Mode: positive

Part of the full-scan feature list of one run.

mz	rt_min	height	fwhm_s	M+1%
140.999	11.20	1.2e1	3	-
138.977	11.20	4.4e0	4	-
161.965	11.20	3.0e0	4	-
101.008	11.21	3.0e0	4	-
165.987	11.22	8.7e0	7	-
313.069	11.22	2.0e0	4	-
353.274	11.23	3.3e1	9	-
113.017	11.23	1.1e1	5	-
112.968	11.24	8.6e0	6	-
144.984	11.24	6.1e0	6	-
171.997	11.25	6.1e0	8	-
154.992	11.26	1.8e1	4	-
115.967	11.26	2.3e1	4	-
111.983	11.26	1.4e1	6	-
635.206	11.26	1.2e1	4	-
580.287	11.27	1.1e1	4	-
100.131	11.27	2.0e0	6	-
143.959	11.28	2.0e1	4	-
258.894	11.28	9.1e0	3	-
109.103	11.28	3.0e0	3	-
116.982	11.28	2.0e0	3	-
156.997	11.29	1.0e1	5	-
139.991	11.30	3.6e1	12	-
499.308	11.30	2.0e0	5	-
145.952	11.31	1.7e1	3	-
115.971	11.31	1.7e1	3	-
307.185	11.31	5.1e0	5	-
124.961	11.31	4.1e0	3	-
455.200	11.31	3.0e0	3	-
101.017	11.31	3.0e0	4	-
111.522	11.32	2.5e1	15	-
469.250	11.33	2.9e1	3	-
507.280	11.33	2.0e1	4	-
182.977	11.33	1.6e1	3	-
158.009	11.33	1.4e1	6	-
169.977	11.33	1.1e1	4	-
101.507	11.33	6.1e0	2	-
129.957	11.33	3.0e0	5	-
143.966	11.35	2.0e1	6	-
535.229	11.35	3.2e0	4	-
